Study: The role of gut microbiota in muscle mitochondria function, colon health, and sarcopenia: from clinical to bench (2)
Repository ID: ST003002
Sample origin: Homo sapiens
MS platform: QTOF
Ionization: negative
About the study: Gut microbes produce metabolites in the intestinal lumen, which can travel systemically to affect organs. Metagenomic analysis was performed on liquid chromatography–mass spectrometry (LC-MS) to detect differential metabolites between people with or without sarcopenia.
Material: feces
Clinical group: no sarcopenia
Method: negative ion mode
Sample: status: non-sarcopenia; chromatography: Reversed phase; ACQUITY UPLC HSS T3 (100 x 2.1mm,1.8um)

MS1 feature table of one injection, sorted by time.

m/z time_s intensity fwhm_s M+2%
983.990 762 3.7e2 38 -
152.917 763 5.7e2 20 -
195.877 763 2.9e2 7 -
466.757 763 2.6e2 6 -
196.924 763 4.4e2 17 -
218.904 763 4.2e2 15 -
234.870 763 3.2e2 6 -
259.838 764 4.1e2 5 -
265.918 764 3.0e2 7 -
95.952 764 3.9e2 16 -
271.837 764 3.4e2 5 -
367.788 765 7.0e2 20 -
488.738 765 3.7e2 13 -
150.938 765 7.0e2 22 -
87.926 765 4.7e2 38 -
332.837 765 3.3e2 9 -
345.808 765 3.1e2 9 -
179.882 766 1.0e3 19 -
218.886 766 5.5e2 17 -
101.925 766 3.2e2 16 -
368.789 766 7.5e2 14 -
314.874 766 5.6e2 20 -
450.789 766 4.2e2 12 -
270.829 767 9.2e2 26 -
157.863 767 3.3e2 13 -
243.844 767 8.6e2 15 -
163.888 767 3.3e2 2 -
82.954 768 6.2e2 35 -
374.805 769 5.2e2 27 -
226.824 769 2.9e2 7 -
276.917 769 2.7e2 6 -
167.905 769 4.7e2 23 -
272.828 769 3.4e2 21 -
503.701 770 5.2e2 18 -
245.865 770 4.6e2 12 -
472.770 770 3.2e2 10 -
384.760 771 4.3e2 22 -
390.772 771 3.7e2 19 -
250.847 771 3.8e2 13 -
1036.991 771 2.7e2 9 -
271.836 772 3.1e2 5 -
287.831 773 5.5e2 27 -
346.814 773 5.0e2 25 -
178.962 773 8.0e2 15 -
245.843 773 4.3e2 14 -
405.827 773 4.2e2 20 -
118.942 773 4.0e2 6 -
329.841 774 7.0e2 32 -
203.857 775 5.3e2 52 -
180.831 775 4.5e2 37 -
195.877 775 3.1e2 6 -
172.881 777 2.5e2 6 -
196.885 778 3.1e2 2 -
389.769 778 6.7e2 30 -
305.797 779 5.3e2 42 -
265.918 779 3.2e2 5 -
181.938 779 3.4e2 15 -
249.848 779 3.3e2 3 -
255.232 779 3.1e2 5 -
200.945 780 3.6e2 5 -
168.911 782 3.7e2 12 -
1036.992 782 2.7e2 4 -
955.968 782 3.4e2 11 -
221.825 783 6.2e2 16 -
273.826 783 3.1e2 12 -
249.843 783 3.1e2 4 -
305.880 783 2.6e2 9 -
113.989 784 2.5e2 4 -
114.934 784 3.2e2 4 -
245.863 785 6.1e2 7 -
181.839 785 4.4e2 15 -
514.891 786 2.5e2 3 -
307.794 786 2.4e2 4 -
198.808 786 2.9e2 5 -
217.861 786 2.7e2 5 -
189.857 787 2.8e2 2 -
226.824 788 3.5e2 10 -
245.895 789 5.3e2 20 -
275.824 789 2.4e2 6 -
159.860 790 2.8e2 7 -
186.883 791 2.8e2 7 -
247.866 791 3.3e2 10 -
255.821 792 3.4e2 20 -
207.968 792 2.6e2 4 -
223.822 793 4.6e2 41 -
227.931 794 2.7e2 4 -
146.938 796 2.5e2 4 -
221.824 796 6.7e2 6 -
238.890 796 3.2e2 3 -
246.869 798 3.9e2 3 -
1036.992 798 2.8e2 12 -
113.989 798 2.6e2 4 -
393.893 799 3.4e2 7 -
181.938 799 3.0e2 7 -
217.861 799 2.8e2 11 -
168.913 799 2.7e2 10 -
329.841 804 3.5e2 7 -
226.824 805 3.1e2 12 -
221.824 805 5.7e2 3 -
214.880 805 4.3e2 49 -
